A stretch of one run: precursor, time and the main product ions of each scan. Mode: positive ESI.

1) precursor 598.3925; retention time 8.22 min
   mass/charge              I
       146.091              4
       155.096              3
       157.118              3
       177.110              4
       188.099              4
       199.126              3
       210.112              3
       259.110              3
       264.178              3
       331.198              4
       341.300              3
       377.206              3
       520.248              4
       526.677              3
       565.894              3
       569.414              3
       587.411              4
       587.934              4
       595.930              6
       596.409              4
       596.719              5
       598.399            100

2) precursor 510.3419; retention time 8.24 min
   mass/charge              I
        80.949             29
       326.877             81
       382.805             91
       414.763             55
       421.229             72
       447.081             73
       468.126             71
       471.163            100
       474.706             57
       487.376             58
       490.791             12
       507.353             54
       510.338             66

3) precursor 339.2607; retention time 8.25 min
   mass/charge              I
       282.126             19
       302.801             14
       312.858              3
       318.886             12
       337.104             16
       337.280             17
       339.264            100

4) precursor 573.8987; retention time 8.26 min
   mass/charge              I
        89.057             27
       133.082             21
       161.117             23
       177.106             21
       221.135             21
       276.155             38
       287.140             20
       309.190             29
       309.284             25
       342.350             20
       348.728             25
       362.789             21
       366.001             20
       402.791             22
       408.941             30
       439.258             56
       481.227             27
       565.903             25
       566.403             23
       571.417             33
       571.878             21
       573.906            100

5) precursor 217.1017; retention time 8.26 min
   mass/charge              I
       170.947              8
       175.171             12
       217.101            100

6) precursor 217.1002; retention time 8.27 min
   mass/charge              I
       148.941              8
       157.077              9
       174.112              8
       175.961              8
       195.967              8
       217.103            100

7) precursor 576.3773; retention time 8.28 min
   mass/charge              I
       177.107             17
       188.103              8
       243.151             17
       405.920             17
       435.205             16
       441.216             10
       443.709             10
       472.760             11
       489.350             12
       494.377             10
       505.324              8
       511.408              9
       525.293             15
       550.928             11
       551.317             11
       565.398             13
       570.713             27
       573.860             14
       573.895             23
       574.386              9
       574.430             32
       576.385            100

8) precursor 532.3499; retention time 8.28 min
   mass/charge              I
       121.096              6
       162.900              7
       177.108              8
       298.896              6
       329.242              4
       336.159              6
       336.250              8
       342.345              6
       369.893              5
       395.219              7
       397.731              7
       437.230              5
       449.712              5
       457.326              5
       513.677              6
       521.353              7
       522.375              5
       525.304              6
       529.379              5
       530.335             12
       530.845              6
       532.357            100

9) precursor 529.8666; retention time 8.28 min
   mass/charge              I
       111.115             52
       133.085             55
       144.077             57
       184.886             59
       196.084             67
       199.101             38
       199.166             51
       319.259             44
       377.216             49
       395.222             53
       421.253             62
       423.906             37
       465.260             41
       487.328             37
       507.267             47
       521.372             56
       521.509             46
       521.874             47
       526.292             50
       527.381             51
       527.455             53
       529.869            100

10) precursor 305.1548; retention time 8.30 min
   mass/charge              I
        90.978              8
       162.905              5
       171.980              7
       260.035              6
       303.174              6
       303.192              5
       305.154            100

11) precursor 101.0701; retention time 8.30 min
   mass/charge              I
       100.076             16
       101.070            100
       101.146              4

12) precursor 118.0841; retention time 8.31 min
   mass/charge              I
       117.957             30
       118.087            100

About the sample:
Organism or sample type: Homo sapiens
MS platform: maXis
Sample: method: C18 reverse phase, ESI positive, maXis; extract: ethanol-water 1:1; material: facial skin swab; clinical group: healthy
Dataset: Shiseido skin samples
